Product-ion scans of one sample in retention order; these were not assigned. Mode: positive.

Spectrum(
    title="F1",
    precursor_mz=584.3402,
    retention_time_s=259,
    peaks=[(130.058,112),(136.040,119),(147.075,121),(171.092,101),(182.058,123),(211.115,121),(213.124,113),(215.104,145),(215.139,787),(227.110,95),(229.152,377),(230.109,170),(243.144,285),(244.125,216),(249.052,99),(255.102,137),(283.106,196),(315.189,161),(324.164,119),(324.199,104),(326.198,157),(329.231,101),(330.262,108),(342.209,227),(344.178,234),(370.116,124),(380.164,185),(437.284,143),(439.290,123),(453.314,113),(461.286,99),(534.233,101),(566.344,203),(567.346,145),(569.316,101),(584.342,999)]
)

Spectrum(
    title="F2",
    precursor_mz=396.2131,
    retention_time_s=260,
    peaks=[(86.092,53),(101.068,42),(116.071,35),(130.069,53),(149.063,30),(183.150,65),(194.127,39),(200.148,37),(211.147,75),(218.062,46),(223.132,34),(226.127,30),(229.097,30),(229.156,999),(230.062,31),(230.160,78),(231.129,65),(240.052,41),(245.117,41),(255.169,43),(258.066,165),(259.112,29),(266.100,41),(273.143,47),(276.135,36),(279.189,47),(301.130,65),(307.123,43),(325.144,245),(326.129,47),(330.147,34),(334.151,46),(353.142,102),(358.022,46),(378.061,32),(394.138,35)]
)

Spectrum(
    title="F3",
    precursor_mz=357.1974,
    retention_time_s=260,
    peaks=[(95.086,232),(162.134,130),(167.061,205),(167.081,243),(182.051,254),(183.054,97),(189.090,281),(191.062,248),(198.127,378),(213.065,783),(225.132,184),(226.118,108),(229.154,594),(230.088,157),(244.186,330),(247.121,999),(248.120,427),(250.983,76),(264.121,211),(265.124,254),(269.048,308),(275.115,221),(292.108,184),(310.123,767),(310.180,275),(310.818,124),(311.113,286),(311.134,232),(311.785,119),(312.121,302),(327.094,405),(331.187,297),(338.115,356),(339.104,113),(355.172,254),(355.217,200)]
)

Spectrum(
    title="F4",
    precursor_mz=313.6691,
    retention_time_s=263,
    peaks=[(86.097,37),(116.042,27),(116.071,620),(117.072,23),(141.057,24),(183.131,35),(183.145,38),(184.160,44),(188.049,54),(194.121,29),(205.072,50),(206.059,101),(207.060,38),(211.146,69),(217.082,20),(231.122,117),(232.095,21),(232.128,30),(245.065,32),(273.062,38),(273.135,999),(274.139,132),(275.137,50),(277.221,23),(301.130,354),(302.138,108)]
)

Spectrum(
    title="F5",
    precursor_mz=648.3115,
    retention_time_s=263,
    peaks=[(116.072,46),(117.078,53),(138.050,46),(171.097,47),(184.077,62),(202.059,44),(212.108,47),(227.092,56),(229.156,179),(230.117,72),(231.126,45),(251.110,50),(326.167,47),(333.156,60),(344.172,50),(344.209,57),(348.180,97),(356.147,48),(358.142,66),(411.158,46),(417.216,46),(433.205,46),(438.155,50),(438.200,58),(457.269,56),(505.215,50),(505.254,71),(533.256,54),(550.117,43),(551.225,66),(551.255,61),(622.310,44),(636.934,46),(640.850,46),(645.364,91),(648.309,999)]
)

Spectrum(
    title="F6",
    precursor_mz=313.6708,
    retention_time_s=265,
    peaks=[(116.073,542),(117.051,134),(123.120,71),(127.151,120),(154.162,198),(178.060,137),(183.068,127),(183.148,171),(183.207,90),(188.028,134),(200.015,127),(200.145,117),(200.165,188),(206.062,215),(223.201,100),(231.119,318),(249.198,76),(273.135,999),(273.283,46),(274.148,117),(277.209,73),(281.175,95),(301.086,51),(301.127,305),(301.377,120),(302.138,200)]
)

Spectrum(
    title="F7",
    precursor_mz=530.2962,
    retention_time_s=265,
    peaks=[(116.073,183),(132.102,156),(171.155,320),(173.131,210),(186.119,271),(211.131,156),(222.052,153),(227.117,385),(229.162,522),(240.096,221),(242.149,156),(243.078,233),(243.140,236),(244.130,183),(245.130,359),(259.093,221),(260.142,248),(269.180,179),(301.100,191),(314.206,313),(326.192,278),(341.030,164),(342.168,225),(360.181,168),(370.233,195),(376.175,229),(398.137,183),(399.127,214),(414.146,229),(469.154,210),(470.217,175),(477.221,191),(481.159,168),(489.025,183),(528.765,187),(530.293,999)]
)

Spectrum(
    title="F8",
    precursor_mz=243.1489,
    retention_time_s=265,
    peaks=[(84.049,202),(139.065,166),(159.091,134),(185.113,104),(213.105,281),(214.118,313),(227.187,209),(243.150,999)]
)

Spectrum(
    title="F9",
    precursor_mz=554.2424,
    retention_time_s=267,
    peaks=[(116.071,49),(146.066,41),(183.110,45),(183.151,52),(185.070,40),(195.118,44),(200.140,66),(211.140,40),(212.106,46),(213.071,83),(214.087,47),(215.129,45),(226.117,45),(230.084,41),(230.111,45),(245.108,100),(249.147,40),(263.124,41),(264.113,386),(265.092,62),(265.121,51),(265.140,62),(280.148,44),(292.047,112),(292.107,999),(293.114,110),(295.157,84),(300.979,45),(308.120,40),(324.136,58),(326.208,92),(338.218,53),(360.195,108),(371.158,49),(522.113,47),(551.236,38)]
)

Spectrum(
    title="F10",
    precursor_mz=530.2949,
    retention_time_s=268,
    peaks=[(118.078,152),(120.080,226),(127.090,183),(147.074,113),(155.063,152),(173.133,161),(183.144,147),(187.102,102),(202.034,203),(211.104,147),(229.159,999),(244.136,257),(245.131,121),(250.132,104),(253.097,104),(255.115,138),(256.125,130),(263.147,152),(273.130,141),(284.136,147),(296.172,124),(297.163,133),(300.137,138),(302.055,110),(302.145,155),(326.224,121),(341.164,121),(341.192,172),(364.236,135),(370.204,104),(383.218,144),(399.191,169),(452.273,127),(507.023,104),(528.308,110),(530.293,463)]
)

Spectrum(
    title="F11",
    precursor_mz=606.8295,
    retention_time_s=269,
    peaks=[(136.073,55),(182.098,62),(199.110,460),(200.109,65),(209.096,65),(222.138,58),(225.186,79),(227.096,161),(228.114,77),(229.110,114),(229.142,114),(230.112,88),(244.128,72),(245.127,147),(247.132,88),(259.181,118),(287.178,158),(288.178,90),(341.198,64),(342.179,191),(344.118,110),(344.180,999),(345.184,142),(375.252,95),(381.210,60),(386.222,57),(427.255,66),(427.283,62),(442.243,63),(455.267,118),(489.238,76),(555.322,99),(583.319,370),(584.329,116),(603.314,58),(604.296,74)]
)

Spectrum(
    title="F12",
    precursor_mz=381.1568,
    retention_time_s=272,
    peaks=[(105.036,496),(129.094,350),(146.034,489),(183.102,437),(188.040,437),(197.132,350),(199.138,336),(206.051,627),(214.089,656),(217.146,401),(218.137,489),(228.135,241),(229.152,605),(231.123,999),(241.203,386),(244.160,474),(251.131,306),(259.075,336),(262.063,357),(269.149,386),(273.091,372),(273.129,452),(277.156,430),(281.735,175),(295.112,423),(301.127,212),(301.255,321),(302.018,365),(303.128,306),(308.138,350),(316.127,430),(333.178,241),(338.103,226),(344.169,197),(355.298,357),(362.909,153)]
)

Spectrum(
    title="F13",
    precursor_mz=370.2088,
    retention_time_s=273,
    peaks=[(86.091,149),(96.056,227),(116.054,98),(169.080,49),(183.141,132),(195.175,112),(200.173,121),(206.053,293),(211.141,149),(211.860,63),(217.085,207),(229.155,999),(230.160,310),(245.125,129),(271.107,112),(271.895,57),(273.069,92),(273.130,287),(274.139,204),(275.129,92),(301.134,356),(302.136,198),(322.950,135),(325.114,34),(337.067,126),(342.240,135)]
)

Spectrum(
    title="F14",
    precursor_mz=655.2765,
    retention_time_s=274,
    peaks=[(116.074,26),(181.096,33),(197.045,22),(200.134,22),(203.079,22),(211.140,34),(217.080,27),(225.153,28),(229.151,64),(244.129,90),(269.102,30),(281.160,24),(301.140,27),(311.169,28),(312.151,32),(329.200,27),(344.169,36),(356.103,26),(401.177,26),(405.201,29),(410.281,30),(472.170,23),(479.262,30),(523.234,86),(536.091,23),(537.240,67),(582.251,64),(596.192,22),(596.264,59),(608.196,24),(622.020,23),(637.276,24),(652.293,34),(652.394,63),(653.409,45),(655.275,999)]
)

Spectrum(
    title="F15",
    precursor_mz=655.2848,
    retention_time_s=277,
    peaks=[(169.129,287),(171.114,182),(181.095,182),(197.135,361),(198.102,209),(201.119,200),(229.164,321),(230.158,204),(244.093,235),(244.131,999),(245.116,543),(246.134,209),(251.021,187),(255.072,230),(310.211,465),(316.181,191),(344.130,339),(346.143,174),(383.226,256),(414.109,178),(430.103,278),(440.172,230),(440.245,521),(441.244,178),(445.235,174),(467.929,339),(503.198,187),(523.222,217),(533.294,209),(537.240,417),(593.986,230),(595.243,230),(597.263,226),(637.273,178),(652.393,213),(653.424,369)]
)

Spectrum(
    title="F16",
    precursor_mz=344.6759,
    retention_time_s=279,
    peaks=[(86.093,159),(87.056,196),(116.066,504),(117.078,166),(157.073,122),(163.070,152),(164.047,146),(167.065,203),(207.106,156),(211.137,268),(213.128,180),(222.068,741),(222.115,166),(223.163,149),(225.095,122),(229.158,132),(230.267,44),(240.075,579),(241.084,227),(243.133,193),(245.999,193),(250.056,261),(251.161,166),(267.094,180),(268.068,261),(269.067,115),(270.071,129),(300.080,75),(317.136,95),(335.152,999),(336.157,264),(337.155,68),(340.169,129)]
)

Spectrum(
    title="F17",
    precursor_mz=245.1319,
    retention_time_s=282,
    peaks=[(120.074,98),(122.121,132),(167.141,209),(189.142,64),(198.150,87),(200.108,135),(203.034,130),(209.161,212),(226.112,64),(228.233,132),(245.132,999)]
)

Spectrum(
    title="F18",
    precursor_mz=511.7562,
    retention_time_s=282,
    peaks=[(116.062,257),(147.064,220),(163.141,234),(175.147,298),(187.076,298),(205.160,376),(213.062,298),(215.125,202),(229.125,206),(233.162,234),(244.127,238),(244.990,335),(245.110,692),(246.087,197),(246.124,188),(249.130,229),(262.106,170),(263.142,252),(265.179,234),(283.116,541),(289.090,179),(294.130,371),(296.115,252),(324.213,247),(336.038,330),(390.709,179),(427.275,225),(455.180,229),(455.283,270),(465.327,197),(477.469,257),(480.943,202),(481.089,999),(500.244,362),(509.198,215),(509.317,170)]
)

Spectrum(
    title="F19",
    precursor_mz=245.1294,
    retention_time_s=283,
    peaks=[(202.011,727),(203.030,999)]
)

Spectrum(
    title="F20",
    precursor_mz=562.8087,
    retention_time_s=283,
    peaks=[(118.081,236),(119.089,180),(167.120,167),(170.115,197),(185.096,190),(194.074,154),(199.103,213),(199.146,426),(208.093,141),(209.154,203),(217.122,265),(227.108,324),(229.123,210),(229.149,190),(230.158,308),(233.169,298),(247.123,233),(264.144,144),(295.167,360),(315.196,193),(320.935,141),(334.158,164),(338.129,210),(338.198,138),(340.161,160),(342.186,213),(344.189,999),(349.212,170),(392.219,229),(455.270,190),(469.129,239),(472.205,229),(511.225,193),(525.362,160),(537.249,160),(555.326,147)]
)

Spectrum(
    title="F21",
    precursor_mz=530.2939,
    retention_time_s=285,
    peaks=[(86.093,277),(101.059,253),(149.023,196),(180.106,272),(186.054,210),(187.109,210),(188.156,191),(189.128,191),(200.138,277),(206.068,282),(212.144,277),(213.156,239),(217.135,225),(229.111,239),(229.155,908),(274.143,249),(281.115,186),(283.107,282),(285.144,205),(302.154,335),(313.145,196),(314.173,296),(314.218,239),(323.183,186),(368.237,196),(380.123,244),(382.203,215),(388.135,201),(397.257,239),(398.112,234),(405.280,244),(428.224,205),(475.073,201),(491.140,215),(511.219,191),(530.297,999)]
)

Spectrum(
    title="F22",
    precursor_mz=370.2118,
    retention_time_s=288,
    peaks=[(132.100,80),(161.070,36),(165.143,22),(183.125,32),(183.149,131),(187.107,22),(188.048,55),(194.116,39),(203.057,23),(205.082,39),(206.057,59),(211.143,97),(213.098,28),(227.074,37),(229.155,999),(230.157,173),(231.128,66),(255.124,30),(273.074,26),(273.134,469),(274.136,62),(275.156,24),(301.130,288),(302.136,113),(348.023,23)]
)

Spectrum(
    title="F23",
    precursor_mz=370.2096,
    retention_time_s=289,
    peaks=[(102.057,264),(111.110,259),(196.149,75),(210.133,250),(211.133,52),(229.151,999),(230.154,231),(301.136,528),(308.066,184),(368.058,127),(368.256,155),(368.326,170)]
)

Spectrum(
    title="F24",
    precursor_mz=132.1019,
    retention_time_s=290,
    peaks=[(86.099,830),(132.102,999)]
)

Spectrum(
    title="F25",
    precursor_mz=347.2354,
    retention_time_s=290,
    peaks=[(121.069,165),(173.090,219),(174.098,159),(200.069,99),(200.098,147),(200.160,999),(203.109,144),(207.094,102),(245.110,246),(252.150,156),(276.067,135),(320.190,129),(331.166,201),(347.238,477)]
)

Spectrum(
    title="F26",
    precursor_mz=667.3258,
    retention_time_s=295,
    peaks=[(167.061,27),(264.116,461),(265.116,72),(292.046,34),(292.110,999),(293.110,117),(667.321,35)]
)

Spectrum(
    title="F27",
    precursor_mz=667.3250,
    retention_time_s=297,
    peaks=[(183.114,35),(186.075,27),(195.062,49),(197.138,34),(208.952,35),(212.099,36),(213.050,53),(213.075,85),(215.121,28),(215.141,29),(218.110,35),(221.137,31),(244.132,26),(264.056,40),(264.113,307),(265.114,130),(292.107,999),(293.115,122),(313.165,29),(333.206,27),(361.176,29),(388.203,29),(396.124,25),(422.226,30),(439.166,28),(440.183,26),(440.240,33),(469.951,36),(471.914,23),(499.092,33),(507.318,24),(533.141,28),(564.074,27),(649.146,24),(651.293,33),(667.322,42)]
)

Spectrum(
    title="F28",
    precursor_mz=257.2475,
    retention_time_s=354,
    peaks=[(197.135,716),(235.877,961),(238.231,528),(240.271,999),(243.076,207)]
)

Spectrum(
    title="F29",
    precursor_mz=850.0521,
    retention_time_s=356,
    peaks=[(120.084,151),(189.091,105),(227.935,88),(236.962,163),(245.943,165),(297.944,128),(315.926,116),(319.928,118),(324.925,118),(327.134,158),(339.920,91),(371.098,137),(388.961,170),(404.135,107),(407.744,93),(417.979,151),(431.955,98),(448.809,121),(451.952,100),(471.934,105),(471.981,139),(523.941,179),(543.957,151),(551.513,107),(563.948,107),(583.966,130),(655.947,174),(675.977,116),(746.843,95),(807.820,121),(807.902,156),(807.994,999),(808.347,112),(808.989,246),(846.441,114),(850.042,288)]
)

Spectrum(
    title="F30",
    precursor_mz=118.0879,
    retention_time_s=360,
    peaks=[(118.086,999)]
)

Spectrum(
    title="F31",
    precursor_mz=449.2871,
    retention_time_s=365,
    peaks=[(80.017,108),(187.156,83),(221.117,125),(222.038,116),(237.178,49),(239.171,110),(244.265,49),(300.055,99),(300.257,83),(301.116,91),(302.117,152),(311.118,104),(363.043,95),(375.162,66),(381.053,63),(389.039,74),(405.223,108),(407.001,102),(449.287,999)]
)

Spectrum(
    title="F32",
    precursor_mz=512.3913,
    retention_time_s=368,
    peaks=[(88.042,118),(123.113,57),(129.088,71),(143.079,76),(171.155,82),(173.129,81),(201.124,248),(228.823,56),(229.115,132),(229.156,65),(245.112,98),(246.117,124),(255.233,155),(256.243,87),(273.179,65),(276.169,90),(301.176,132),(312.256,74),(312.290,214),(313.296,186),(325.196,93),(330.758,56),(343.130,93),(357.204,74),(367.209,59),(374.028,63),(398.202,56),(439.236,74),(444.861,94),(454.835,81),(469.190,57),(484.284,155),(487.193,90),(509.278,82),(509.973,56),(512.389,999)]
)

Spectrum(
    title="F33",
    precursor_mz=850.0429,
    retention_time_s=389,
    peaks=[(185.077,110),(187.083,99),(201.129,209),(215.129,126),(249.904,82),(284.156,181),(297.197,103),(330.169,73),(340.190,112),(341.913,112),(343.163,151),(356.202,112),(359.943,243),(367.202,99),(392.942,108),(418.218,76),(439.225,82),(503.954,133),(522.003,108),(523.968,103),(551.488,73),(563.947,170),(583.966,142),(592.021,85),(655.930,133),(675.955,183),(696.008,82),(705.990,96),(787.966,108),(789.179,76),(796.367,89),(807.770,179),(808.002,999),(808.984,160),(809.026,137),(844.615,112)]
)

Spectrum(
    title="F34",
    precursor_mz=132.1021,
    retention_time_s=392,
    peaks=[(86.096,334),(132.102,999)]
)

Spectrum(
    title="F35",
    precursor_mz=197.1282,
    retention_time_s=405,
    peaks=[(141.143,65),(169.124,123),(170.125,37),(197.131,999)]
)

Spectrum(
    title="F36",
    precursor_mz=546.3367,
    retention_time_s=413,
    peaks=[(111.044,75),(164.927,37),(187.112,61),(187.132,67),(199.096,57),(210.799,59),(213.166,24),(238.141,48),(263.010,59),(263.048,567),(264.052,71),(319.075,30),(319.111,204),(320.109,78),(332.119,59),(354.188,58),(375.065,45),(375.169,999),(376.107,57),(376.175,258),(378.183,59),(395.091,34),(431.234,272),(432.221,64),(433.210,68),(436.987,42),(487.226,96),(487.297,910),(487.907,40),(488.083,28),(488.288,378),(489.290,47),(509.280,57)]
)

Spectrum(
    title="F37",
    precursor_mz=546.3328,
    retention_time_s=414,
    peaks=[(209.150,68),(263.002,40),(263.047,433),(264.055,129),(282.044,47),(298.987,33),(319.107,209),(319.717,21),(321.112,47),(325.308,26),(337.123,31),(351.233,43),(371.216,51),(375.018,50),(375.172,670),(376.141,29),(376.160,48),(394.151,40),(412.703,50),(431.205,85),(431.238,138),(432.222,32),(432.251,31),(463.215,41),(487.037,30),(487.178,57),(487.231,57),(487.290,999),(488.297,380),(489.279,93),(489.338,31),(490.302,68),(503.858,44),(509.279,44),(525.127,44)]
)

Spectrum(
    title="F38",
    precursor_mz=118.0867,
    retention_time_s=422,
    peaks=[(117.958,83),(118.087,999)]
)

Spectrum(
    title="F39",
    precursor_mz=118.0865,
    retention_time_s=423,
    peaks=[(117.944,124),(118.087,999),(118.276,42)]
)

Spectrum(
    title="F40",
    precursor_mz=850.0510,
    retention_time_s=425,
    peaks=[(155.001,93),(205.122,88),(212.863,54),(236.962,66),(247.936,105),(276.165,127),(281.978,127),(306.905,78),(328.016,122),(339.975,163),(359.947,117),(369.016,105),(376.214,80),(407.286,61),(408.941,76),(431.937,93),(523.945,144),(543.973,97),(551.507,58),(553.474,127),(563.980,95),(571.891,83),(580.549,80),(583.958,105),(593.521,144),(594.786,68),(597.219,180),(598.331,117),(670.352,95),(675.984,175),(677.873,144),(807.843,71),(808.005,999),(809.008,446),(811.008,83),(830.131,56)]
)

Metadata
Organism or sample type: Staphylococcus epidermidis
MS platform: maXis
Preparation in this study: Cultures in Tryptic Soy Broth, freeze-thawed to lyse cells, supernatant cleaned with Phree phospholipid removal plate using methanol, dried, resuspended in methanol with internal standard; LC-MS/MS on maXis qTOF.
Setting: healthy human skin isolate
Extract: methanol
Medium: Tryptic Soy Broth
Material: bacterial culture supernatant extract
Project: Staphylococcus healthy skin isolates
Accession: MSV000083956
